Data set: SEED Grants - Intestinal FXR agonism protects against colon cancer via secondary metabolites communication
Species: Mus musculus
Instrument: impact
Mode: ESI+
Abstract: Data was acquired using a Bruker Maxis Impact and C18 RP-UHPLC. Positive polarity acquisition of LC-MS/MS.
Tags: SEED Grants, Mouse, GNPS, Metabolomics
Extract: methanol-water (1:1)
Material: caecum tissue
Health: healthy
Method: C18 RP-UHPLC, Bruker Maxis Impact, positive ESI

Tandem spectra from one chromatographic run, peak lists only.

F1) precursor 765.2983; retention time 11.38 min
#1 117.0894 [605]
#2 175.1321 [896]
#3 186.1258 [463]
#4 233.1753 [999]
#5 438.2924 [654]
#6 447.2944 [876]
#7 467.3096 [477]
#8 496.3329 [460]
#9 505.3374 [737]
#10 525.3491 [801]
#11 554.3699 [581]
#12 563.3787 [661]
#13 583.3898 [556]
#14 612.4122 [545]
#15 621.4188 [492]
#16 641.4301 [483]
#17 679.4617 [749]
#18 737.5013 [859]

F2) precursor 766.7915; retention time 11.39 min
#1 175.1342 [774]
#2 233.1774 [969]
#3 409.2728 [795]
#4 438.2874 [853]
#5 447.2948 [679]
#6 467.3111 [968]
#7 496.3273 [646]
#8 505.3339 [994]
#9 525.8552 [655]
#10 554.3762 [969]
#11 563.3775 [727]
#12 583.3933 [714]
#13 612.4128 [764]
#14 621.4259 [728]
#15 679.4642 [998]
#16 737.5043 [999]
#17 753.2623 [668]
#18 764.5215 [809]

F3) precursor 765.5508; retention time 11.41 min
#1 117.0904 [485]
#2 175.1337 [999]
#3 186.1240 [368]
#4 233.1751 [600]
#5 409.2666 [418]
#6 438.2897 [406]
#7 447.2969 [559]
#8 496.3312 [501]
#9 505.3328 [668]
#10 525.3511 [410]
#11 554.3722 [418]
#12 563.3801 [730]
#13 583.3952 [508]
#14 612.4197 [379]
#15 621.4173 [682]
#16 641.4333 [463]
#17 679.4626 [600]
#18 737.5016 [812]

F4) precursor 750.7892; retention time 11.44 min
#1 117.0908 [633]
#2 175.1326 [950]
#3 233.1751 [730]
#4 409.2663 [805]
#5 438.2885 [881]
#6 447.2935 [999]
#7 467.3100 [920]
#8 496.3299 [841]
#9 505.3357 [924]
#10 525.3499 [774]
#11 554.3699 [957]
#12 563.3785 [863]
#13 583.3923 [696]
#14 583.8946 [651]
#15 621.4214 [868]
#16 641.4345 [646]
#17 679.4622 [843]
#18 737.5028 [924]

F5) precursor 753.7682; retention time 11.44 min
#1 380.2469 [579]
#2 409.2696 [784]
#3 438.2869 [749]
#4 447.2933 [999]
#5 467.3093 [830]
#6 496.3305 [926]
#7 505.3352 [830]
#8 525.3514 [822]
#9 554.3731 [903]
#10 583.3930 [829]
#11 583.8941 [698]
#12 612.4139 [792]
#13 612.9133 [593]
#14 641.4356 [627]
#15 670.4546 [577]
#16 679.4612 [652]
#17 737.5035 [771]
#18 753.7711 [845]

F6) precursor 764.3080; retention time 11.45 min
#1 117.0906 [788]
#2 175.1338 [999]
#3 186.1251 [474]
#4 233.1739 [903]
#5 291.2214 [479]
#6 409.2717 [529]
#7 447.2943 [599]
#8 467.3124 [655]
#9 496.3279 [533]
#10 505.3368 [772]
#11 525.3526 [476]
#12 563.3802 [811]
#13 583.3958 [484]
#14 621.4142 [610]
#15 641.9366 [432]
#16 679.4599 [690]
#17 699.4797 [420]
#18 737.5071 [626]

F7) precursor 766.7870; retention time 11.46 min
#1 117.0906 [564]
#2 175.1330 [892]
#3 233.1739 [999]
#4 389.2528 [604]
#5 438.2921 [555]
#6 447.2959 [802]
#7 496.3292 [560]
#8 505.3335 [702]
#9 554.3712 [735]
#10 563.3776 [668]
#11 583.3964 [825]
#12 612.4143 [513]
#13 621.4165 [702]
#14 641.4328 [541]
#15 670.4639 [510]
#16 679.4602 [813]
#17 737.5009 [640]
#18 753.2695 [510]

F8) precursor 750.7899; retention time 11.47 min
#1 117.0913 [926]
#2 175.1329 [815]
#3 233.1752 [774]
#4 389.2527 [721]
#5 438.2887 [665]
#6 447.2927 [999]
#7 467.3098 [862]
#8 496.3314 [904]
#9 505.3366 [909]
#10 525.3511 [797]
#11 554.3718 [779]
#12 563.3756 [889]
#13 583.3930 [854]
#14 612.4171 [759]
#15 621.4204 [828]
#16 641.4374 [645]
#17 679.4618 [818]
#18 737.5061 [865]

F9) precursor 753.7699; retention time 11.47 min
#1 389.2539 [585]
#2 409.2679 [516]
#3 438.2883 [892]
#4 447.2934 [780]
#5 467.3098 [714]
#6 496.3309 [744]
#7 505.3370 [592]
#8 525.3528 [859]
#9 554.3734 [828]
#10 554.8743 [547]
#11 563.3790 [557]
#12 583.3914 [661]
#13 612.4142 [564]
#14 641.4348 [657]
#15 670.4614 [521]
#16 679.4645 [537]
#17 737.5060 [638]
#18 753.7704 [999]

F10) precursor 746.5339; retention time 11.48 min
#1 115.0750 [420]
#2 117.0909 [891]
#3 157.1242 [345]
#4 175.1324 [999]
#5 233.1735 [806]
#6 371.2422 [252]
#7 389.2523 [451]
#8 438.2937 [288]
#9 447.2938 [780]
#10 467.3100 [351]
#11 496.3294 [353]
#12 505.3371 [713]
#13 554.3735 [394]
#14 563.3792 [719]
#15 583.3953 [270]
#16 621.4205 [794]
#17 679.4633 [665]
#18 737.5043 [672]

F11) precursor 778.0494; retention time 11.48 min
#1 117.0914 [999]
#2 175.1324 [975]
#3 233.1743 [641]
#4 291.2155 [490]
#5 313.2025 [488]
#6 389.2561 [617]
#7 409.2687 [420]
#8 438.2868 [455]
#9 447.2940 [807]
#10 554.3691 [503]
#11 563.3806 [522]
#12 583.3914 [437]
#13 583.8950 [463]
#14 621.4202 [832]
#15 634.4247 [432]
#16 679.4614 [708]
#17 723.4801 [424]
#18 737.5037 [609]

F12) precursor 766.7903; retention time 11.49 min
#1 117.0905 [747]
#2 175.1347 [526]
#3 233.1748 [822]
#4 389.2518 [782]
#5 409.2658 [488]
#6 438.2878 [834]
#7 447.2957 [863]
#8 467.3095 [999]
#9 496.3306 [521]
#10 505.3353 [913]
#11 525.3481 [684]
#12 554.3719 [919]
#13 563.3812 [857]
#14 583.8988 [496]
#15 621.4226 [559]
#16 641.4371 [482]
#17 679.4627 [766]
#18 737.5006 [722]

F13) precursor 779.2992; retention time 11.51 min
#1 117.0920 [614]
#2 175.1337 [999]
#3 233.1758 [776]
#4 291.2176 [538]
#5 375.2335 [612]
#6 447.2943 [484]
#7 460.3056 [474]
#8 489.3217 [490]
#9 505.3359 [543]
#10 525.8496 [618]
#11 554.3672 [495]
#12 563.3795 [486]
#13 583.3881 [709]
#14 612.4151 [524]
#15 621.4258 [965]
#16 670.4497 [753]
#17 679.4589 [850]
#18 737.5036 [778]

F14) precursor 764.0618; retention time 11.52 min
#1 115.0749 [488]
#2 117.0915 [962]
#3 175.1343 [957]
#4 233.1752 [820]
#5 380.2463 [392]
#6 389.2525 [714]
#7 447.2971 [885]
#8 467.3108 [713]
#9 496.3330 [541]
#10 505.3384 [999]
#11 525.3538 [782]
#12 554.3763 [539]
#13 563.3800 [751]
#14 583.3940 [647]
#15 612.4180 [582]
#16 621.4179 [700]
#17 679.4620 [761]
#18 737.5063 [601]

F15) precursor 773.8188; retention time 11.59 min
#1 115.0763 [748]
#2 117.0907 [999]
#3 157.1236 [376]
#4 175.1333 [651]
#5 233.1766 [978]
#6 291.2164 [389]
#7 389.2466 [352]
#8 409.2666 [306]
#9 447.2935 [333]
#10 505.3360 [453]
#11 549.3696 [283]
#12 563.3795 [370]
#13 576.3785 [260]
#14 612.4115 [278]
#15 621.4221 [271]
#16 663.4495 [256]
#17 679.4614 [442]
#18 737.5049 [454]

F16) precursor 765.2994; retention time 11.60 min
#1 117.0900 [783]
#2 175.1327 [967]
#3 233.1754 [988]
#4 389.2518 [677]
#5 409.2683 [560]
#6 447.2944 [999]
#7 467.3114 [731]
#8 496.3289 [631]
#9 505.3391 [926]
#10 525.3525 [748]
#11 554.3730 [640]
#12 563.3763 [941]
#13 583.3911 [631]
#14 583.8954 [551]
#15 621.4195 [844]
#16 641.4333 [638]
#17 679.4597 [885]
#18 737.5005 [702]

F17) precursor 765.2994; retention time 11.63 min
#1 117.0918 [698]
#2 175.1323 [740]
#3 186.1224 [490]
#4 233.1742 [957]
#5 389.2500 [527]
#6 438.2863 [638]
#7 447.2946 [951]
#8 467.3108 [659]
#9 496.3285 [781]
#10 505.3344 [999]
#11 525.8511 [515]
#12 554.3716 [736]
#13 563.3768 [725]
#14 612.4120 [565]
#15 621.4205 [662]
#16 641.4355 [571]
#17 679.4605 [708]
#18 737.5032 [678]

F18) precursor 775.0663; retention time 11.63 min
#1 115.0761 [323]
#2 117.0901 [804]
#3 175.1329 [999]
#4 233.1750 [874]
#5 291.2170 [504]
#6 389.2523 [373]
#7 438.2929 [346]
#8 491.3163 [328]
#9 505.3325 [356]
#10 525.3557 [359]
#11 554.3718 [379]
#12 563.3831 [489]
#13 583.3998 [449]
#14 607.3997 [363]
#15 621.4169 [423]
#16 679.4686 [320]
#17 723.4877 [345]
#18 737.4991 [662]

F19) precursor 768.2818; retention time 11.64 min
#1 389.2526 [895]
#2 438.2856 [957]
#3 447.2924 [718]
#4 467.3090 [999]
#5 496.3336 [824]
#6 525.3494 [902]
#7 525.8502 [533]
#8 554.3726 [756]
#9 554.8770 [540]
#10 563.3779 [579]
#11 583.3923 [848]
#12 612.4135 [797]
#13 621.4191 [563]
#14 641.4398 [588]
#15 641.9309 [564]
#16 679.4592 [717]
#17 737.5013 [838]
#18 768.2776 [919]

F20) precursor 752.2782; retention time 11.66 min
#1 117.0908 [579]
#2 175.1326 [763]
#3 389.2524 [573]
#4 409.2643 [709]
#5 438.2867 [639]
#6 447.2939 [963]
#7 467.3103 [912]
#8 496.3321 [729]
#9 496.8329 [616]
#10 505.3355 [999]
#11 525.3531 [927]
#12 554.3716 [579]
#13 563.3782 [936]
#14 583.3945 [875]
#15 612.4122 [706]
#16 621.4186 [866]
#17 679.4623 [840]
#18 737.5040 [931]

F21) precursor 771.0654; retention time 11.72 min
#1 117.0913 [149]
#2 175.1317 [183]
#3 233.1759 [172]
#4 291.2150 [98]
#5 447.2918 [113]
#6 467.3099 [178]
#7 505.3307 [114]
#8 554.3709 [114]
#9 753.0235 [133]
#10 753.2732 [128]
#11 753.5148 [184]
#12 753.7772 [96]
#13 767.5258 [344]
#14 767.7778 [691]
#15 768.0265 [999]
#16 768.2766 [436]
#17 768.5316 [361]
#18 768.7787 [292]

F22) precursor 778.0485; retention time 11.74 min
#1 117.0903 [999]
#2 157.1225 [394]
#3 175.1325 [888]
#4 186.1221 [471]
#5 233.1758 [619]
#6 431.2773 [454]
#7 447.2932 [611]
#8 505.3331 [727]
#9 525.3522 [488]
#10 554.3713 [516]
#11 563.3780 [581]
#12 583.3919 [433]
#13 605.4103 [402]
#14 607.4050 [389]
#15 641.4354 [421]
#16 665.4459 [458]
#17 679.4626 [500]
#18 737.5020 [638]

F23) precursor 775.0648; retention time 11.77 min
#1 115.0750 [288]
#2 117.0922 [370]
#3 157.1218 [299]
#4 175.1333 [999]
#5 233.1748 [810]
#6 291.2173 [347]
#7 402.2564 [272]
#8 447.2973 [431]
#9 467.3124 [312]
#10 496.3311 [262]
#11 505.3381 [266]
#12 525.3516 [264]
#13 563.3757 [281]
#14 583.3986 [287]
#15 621.4207 [280]
#16 641.4356 [282]
#17 679.4547 [384]
#18 737.5065 [375]

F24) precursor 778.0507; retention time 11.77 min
#1 117.0931 [999]
#2 157.1210 [492]
#3 175.1325 [756]
#4 233.1744 [897]
#5 389.2513 [417]
#6 431.2773 [420]
#7 447.2926 [557]
#8 489.3199 [559]
#9 491.3178 [600]
#10 505.3340 [563]
#11 547.3644 [517]
#12 554.3666 [413]
#13 612.4136 [402]
#14 621.4210 [418]
#15 663.4474 [494]
#16 679.4611 [458]
#17 723.4867 [444]
#18 737.5022 [711]

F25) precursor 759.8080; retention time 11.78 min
#1 115.0738 [222]
#2 117.0909 [291]
#3 157.1250 [138]
#4 175.1330 [999]
#5 233.1745 [715]
#6 255.1582 [139]
#7 291.2160 [234]
#8 313.2013 [120]
#9 389.2531 [153]
#10 447.2916 [174]
#11 496.3269 [181]
#12 505.3339 [310]
#13 563.3775 [207]
#14 583.3797 [155]
#15 621.4178 [250]
#16 679.4628 [295]
#17 680.4618 [127]
#18 737.5050 [230]

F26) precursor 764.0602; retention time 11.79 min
#1 117.0909 [711]
#2 175.1333 [833]
#3 186.1237 [545]
#4 233.1749 [999]
#5 389.2506 [546]
#6 409.2660 [562]
#7 438.2885 [651]
#8 447.2924 [707]
#9 467.3112 [760]
#10 496.3288 [542]
#11 505.3356 [882]
#12 525.3498 [557]
#13 554.3721 [749]
#14 563.3779 [754]
#15 583.3930 [537]
#16 621.4177 [748]
#17 679.4587 [863]
#18 737.5052 [868]

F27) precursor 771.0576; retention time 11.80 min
#1 115.0782 [99]
#2 117.0919 [211]
#3 157.1269 [139]
#4 175.1326 [263]
#5 233.1726 [254]
#6 291.2136 [141]
#7 389.2525 [135]
#8 409.2687 [107]
#9 439.2889 [100]
#10 563.3825 [144]
#11 671.4490 [100]
#12 737.5009 [99]
#13 767.5290 [348]
#14 767.7819 [999]
#15 768.0270 [930]
#16 768.2814 [912]
#17 768.5316 [639]
#18 768.7723 [220]

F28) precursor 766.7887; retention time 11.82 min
#1 117.0901 [709]
#2 175.1333 [949]
#3 233.1739 [708]
#4 389.2539 [694]
#5 409.2677 [757]
#6 438.2867 [881]
#7 447.2936 [999]
#8 467.3081 [772]
#9 496.3319 [828]
#10 505.3372 [878]
#11 525.3485 [872]
#12 554.3710 [977]
#13 563.3802 [715]
#14 583.3955 [687]
#15 621.4190 [779]
#16 641.4359 [642]
#17 679.4615 [993]
#18 737.5082 [952]

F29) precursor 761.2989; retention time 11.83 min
#1 115.0757 [351]
#2 117.0904 [801]
#3 157.1229 [210]
#4 175.1329 [999]
#5 233.1752 [859]
#6 291.2209 [403]
#7 389.2491 [286]
#8 429.2809 [228]
#9 447.2948 [683]
#10 496.3270 [376]
#11 505.3375 [605]
#12 525.3501 [259]
#13 563.3783 [619]
#14 583.3929 [381]
#15 621.4213 [437]
#16 670.4624 [218]
#17 679.4611 [737]
#18 737.5010 [514]

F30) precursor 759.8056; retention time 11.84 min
#1 108.0838 [189]
#2 115.0748 [371]
#3 117.0905 [578]
#4 157.1197 [178]
#5 175.1333 [999]
#6 233.1764 [727]
#7 291.2206 [188]
#8 349.2577 [231]
#9 389.2571 [189]
#10 438.2870 [199]
#11 447.2928 [249]
#12 505.3360 [314]
#13 563.3763 [415]
#14 564.3763 [173]
#15 621.4229 [434]
#16 679.4628 [229]
#17 680.4638 [180]
#18 737.5013 [286]

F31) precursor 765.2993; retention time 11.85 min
#1 117.0909 [758]
#2 175.1329 [990]
#3 186.1232 [666]
#4 233.1747 [853]
#5 438.2901 [756]
#6 447.2941 [866]
#7 467.3103 [835]
#8 496.3294 [791]
#9 505.3362 [977]
#10 525.3505 [728]
#11 554.3699 [815]
#12 563.3768 [805]
#13 583.3917 [761]
#14 612.4147 [745]
#15 621.4176 [903]
#16 641.4352 [609]
#17 679.4610 [903]
#18 737.5033 [999]

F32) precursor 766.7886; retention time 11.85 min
#1 117.0908 [590]
#2 175.1330 [853]
#3 233.1754 [859]
#4 409.2690 [582]
#5 438.2858 [802]
#6 447.2931 [948]
#7 467.3102 [737]
#8 496.3312 [999]
#9 505.3354 [998]
#10 525.3509 [755]
#11 554.3712 [765]
#12 563.3769 [897]
#13 583.3918 [662]
#14 612.4134 [732]
#15 621.4201 [863]
#16 641.4345 [693]
#17 679.4622 [898]
#18 737.5009 [980]

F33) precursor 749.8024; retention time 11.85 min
#1 117.0907 [857]
#2 175.1336 [999]
#3 233.1737 [474]
#4 389.2502 [740]
#5 447.2950 [659]
#6 467.3079 [569]
#7 496.3299 [477]
#8 496.8291 [460]
#9 505.3361 [818]
#10 525.3543 [518]
#11 554.3696 [485]
#12 563.3777 [758]
#13 583.3969 [477]
#14 621.4221 [452]
#15 641.4393 [442]
#16 679.4617 [779]
#17 737.5037 [648]
#18 738.5035 [528]

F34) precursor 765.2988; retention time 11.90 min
#1 117.0906 [881]
#2 175.1337 [999]
#3 233.1752 [902]
#4 409.2646 [510]
#5 438.2886 [663]
#6 447.2918 [864]
#7 467.3078 [718]
#8 496.3305 [721]
#9 505.3362 [845]
#10 525.3507 [720]
#11 554.3735 [706]
#12 563.3749 [679]
#13 583.3945 [563]
#14 612.4146 [610]
#15 621.4202 [713]
#16 670.4545 [531]
#17 679.4606 [869]
#18 737.5013 [909]

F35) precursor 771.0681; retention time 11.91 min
#1 115.0759 [103]
#2 117.0946 [117]
#3 175.1311 [90]
#4 233.1736 [116]
#5 291.2208 [73]
#6 496.8443 [56]
#7 533.3646 [58]
#8 563.3826 [52]
#9 612.4247 [64]
#10 621.4139 [64]
#11 665.4482 [71]
#12 737.5042 [59]
#13 767.5278 [201]
#14 767.7774 [663]
#15 768.0270 [999]
#16 768.2751 [512]
#17 768.5272 [465]
#18 768.7809 [152]

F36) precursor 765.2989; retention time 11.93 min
#1 117.0907 [873]
#2 175.1325 [881]
#3 233.1750 [858]
#4 389.2496 [634]
#5 409.2673 [617]
#6 438.2873 [728]
#7 447.2927 [923]
#8 467.3080 [831]
#9 496.3312 [764]
#10 505.3353 [861]
#11 554.3735 [927]
#12 563.3766 [930]
#13 583.3929 [688]
#14 612.4108 [718]
#15 621.4196 [764]
#16 670.4538 [615]
#17 679.4608 [829]
#18 737.5005 [999]

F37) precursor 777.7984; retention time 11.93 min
#1 117.0892 [554]
#2 175.1337 [843]
#3 233.1741 [999]
#4 389.2474 [430]
#5 409.2633 [323]
#6 438.2860 [368]
#7 447.2914 [579]
#8 491.3211 [476]
#9 496.3314 [411]
#10 505.3354 [546]
#11 525.8538 [431]
#12 554.3735 [444]
#13 583.3940 [505]
#14 612.4149 [551]
#15 621.4161 [503]
#16 679.4578 [444]
#17 724.4885 [339]
#18 737.4965 [529]

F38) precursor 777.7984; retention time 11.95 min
#1 117.0910 [999]
#2 157.1205 [600]
#3 175.1345 [863]
#4 233.1755 [983]
#5 389.2471 [800]
#6 447.2930 [783]
#7 467.3077 [590]
#8 496.3344 [676]
#9 505.3353 [664]
#10 518.3405 [561]
#11 547.3639 [617]
#12 549.3626 [628]
#13 563.3789 [619]
#14 605.9034 [642]
#15 621.4135 [579]
#16 679.4572 [697]
#17 737.4981 [625]
#18 738.5007 [551]

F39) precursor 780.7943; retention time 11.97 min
#1 117.0927 [184]
#2 380.2443 [180]
#3 389.2526 [154]
#4 488.6551 [137]
#5 512.6776 [152]
#6 563.3723 [167]
#7 583.3953 [180]
#8 583.8971 [166]
#9 612.4084 [164]
#10 641.4304 [191]
#11 670.4634 [137]
#12 737.5040 [197]
#13 767.7750 [266]
#14 768.2676 [149]
#15 778.5388 [619]
#16 778.7806 [999]
#17 779.0328 [759]
#18 779.2916 [407]

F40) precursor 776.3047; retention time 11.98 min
#1 115.0746 [410]
#2 117.0922 [899]
#3 175.1336 [999]
#4 186.1232 [437]
#5 233.1755 [894]
#6 389.2479 [591]
#7 431.2829 [525]
#8 438.2828 [455]
#9 491.3199 [486]
#10 496.3284 [424]
#11 505.3374 [420]
#12 518.3442 [445]
#13 525.3493 [434]
#14 563.3792 [541]
#15 583.3906 [478]
#16 621.4154 [412]
#17 665.4456 [428]
#18 679.4633 [443]

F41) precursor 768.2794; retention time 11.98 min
#1 186.1231 [579]
#2 409.2661 [605]
#3 438.2881 [917]
#4 447.2935 [653]
#5 467.3073 [718]
#6 496.3291 [922]
#7 505.3348 [567]
#8 525.3497 [999]
#9 525.8530 [625]
#10 554.3705 [824]
#11 563.3751 [586]
#12 583.3927 [836]
#13 612.4114 [872]
#14 641.4340 [765]
#15 670.4562 [700]
#16 679.4584 [701]
#17 737.5028 [573]
#18 768.2811 [731]

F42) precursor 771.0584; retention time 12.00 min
#1 115.0749 [71]
#2 175.1319 [148]
#3 233.1749 [65]
#4 409.2652 [67]
#5 447.2914 [55]
#6 505.3351 [70]
#7 583.3908 [54]
#8 583.8991 [59]
#9 612.9147 [55]
#10 641.4344 [99]
#11 737.5029 [63]
#12 767.5281 [273]
#13 767.7779 [789]
#14 768.0286 [999]
#15 768.2774 [652]
#16 768.5266 [355]
#17 768.7788 [189]
#18 769.0234 [64]

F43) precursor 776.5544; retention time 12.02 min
#1 115.0758 [506]
#2 117.0907 [772]
#3 157.1202 [653]
#4 175.1337 [999]
#5 233.1747 [860]
#6 291.2159 [563]
#7 389.2534 [607]
#8 409.2650 [505]
#9 431.2835 [618]
#10 491.3236 [494]
#11 503.3211 [595]
#12 505.3365 [664]
#13 525.3500 [590]
#14 612.4105 [566]
#15 621.4250 [578]
#16 679.4567 [586]
#17 723.4862 [499]
#18 737.5070 [874]

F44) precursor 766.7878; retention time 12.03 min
#1 380.2461 [578]
#2 409.2683 [745]
#3 438.2881 [929]
#4 447.2943 [718]
#5 467.3082 [819]
#6 496.3311 [936]
#7 505.3359 [679]
#8 525.3508 [999]
#9 554.3724 [943]
#10 563.3765 [654]
#11 583.3915 [924]
#12 583.8936 [586]
#13 612.4129 [823]
#14 612.9129 [571]
#15 641.4338 [716]
#16 670.4543 [721]
#17 679.4614 [640]
#18 737.5018 [745]

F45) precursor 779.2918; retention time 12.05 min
#1 117.0919 [384]
#2 233.1749 [319]
#3 389.2471 [238]
#4 438.2870 [231]
#5 447.2921 [196]
#6 467.3099 [238]
#7 505.3311 [192]
#8 525.3506 [241]
#9 525.8473 [212]
#10 554.3695 [251]
#11 554.8786 [196]
#12 583.3950 [250]
#13 612.4140 [194]
#14 612.9217 [187]
#15 663.4456 [209]
#16 679.4554 [219]
#17 728.5024 [203]
#18 779.2866 [999]

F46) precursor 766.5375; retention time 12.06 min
#1 380.2468 [519]
#2 409.2670 [786]
#3 438.2878 [904]
#4 447.2940 [548]
#5 467.3088 [830]
#6 496.3283 [924]
#7 505.3342 [559]
#8 525.3511 [777]
#9 525.8511 [598]
#10 554.3719 [999]
#11 554.8719 [558]
#12 583.3915 [827]
#13 583.8943 [491]
#14 612.4127 [645]
#15 641.4330 [599]
#16 670.4559 [613]
#17 679.4607 [524]
#18 737.5021 [596]

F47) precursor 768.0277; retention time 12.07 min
#1 409.2668 [211]
#2 438.2869 [229]
#3 467.3086 [217]
#4 496.3300 [242]
#5 496.8305 [147]
#6 525.3517 [211]
#7 525.8517 [137]
#8 554.3710 [230]
#9 583.3929 [193]
#10 583.8936 [159]
#11 612.4135 [213]
#12 612.9143 [156]
#13 641.4337 [223]
#14 641.9356 [141]
#15 670.4543 [189]
#16 699.4761 [175]
#17 699.9800 [132]
#18 768.0276 [999]

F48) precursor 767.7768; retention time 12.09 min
#1 380.2437 [91]
#2 409.2665 [108]
#3 435.2863 [87]
#4 438.2866 [119]
#5 447.2942 [77]
#6 467.3100 [119]
#7 496.3283 [119]
#8 496.8296 [77]
#9 525.3506 [124]
#10 554.3708 [137]
#11 583.3900 [146]
#12 583.8943 [80]
#13 612.4131 [122]
#14 612.9154 [86]
#15 641.4332 [115]
#16 670.4559 [96]
#17 699.4741 [80]
#18 767.7754 [999]

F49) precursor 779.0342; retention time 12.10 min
#1 402.2512 [58]
#2 409.2619 [67]
#3 438.2868 [52]
#4 467.3195 [57]
#5 467.8087 [56]
#6 473.9806 [62]
#7 488.6508 [61]
#8 496.3256 [88]
#9 496.8329 [54]
#10 566.0475 [54]
#11 583.3965 [119]
#12 583.8903 [58]
#13 612.4079 [58]
#14 670.4512 [100]
#15 670.9536 [52]
#16 728.4864 [101]
#17 767.7773 [72]
#18 779.0331 [999]

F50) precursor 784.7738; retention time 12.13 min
#1 226.9526 [97]
#2 320.8679 [23]
#3 430.9106 [33]
#4 446.8098 [18]
#5 767.5274 [537]
#6 767.7762 [999]
#7 767.8666 [19]
#8 768.0269 [768]
#9 768.1047 [26]
#10 768.2764 [461]
#11 768.5299 [185]
#12 768.7753 [89]
#13 769.3217 [23]
#14 781.7965 [28]
#15 782.0367 [93]
#16 782.2850 [55]
#17 782.5375 [71]
#18 782.7900 [22]

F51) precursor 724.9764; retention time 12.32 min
#1 214.9185 [20]
#2 561.0070 [19]
#3 582.0212 [79]
#4 602.0217 [37]
#5 612.6344 [21]
#6 637.9537 [41]
#7 681.9517 [78]
#8 683.9491 [206]
#9 684.9408 [31]
#10 685.9507 [42]
#11 701.9622 [999]
#12 702.9669 [138]
#13 703.9622 [286]
#14 704.9557 [23]
#15 711.9543 [129]
#16 712.9658 [23]
#17 713.9569 [40]
#18 724.9758 [53]

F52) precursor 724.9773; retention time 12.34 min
#1 560.9978 [29]
#2 562.0100 [29]
#3 582.0169 [115]
#4 602.0248 [51]
#5 637.9292 [27]
#6 643.9397 [22]
#7 663.9380 [27]
#8 681.9492 [112]
#9 683.9542 [157]
#10 684.9521 [51]
#11 685.9468 [64]
#12 701.9596 [999]
#13 702.9688 [153]
#14 703.9601 [464]
#15 704.9615 [53]
#16 711.9646 [143]
#17 713.9529 [49]
#18 724.9857 [36]
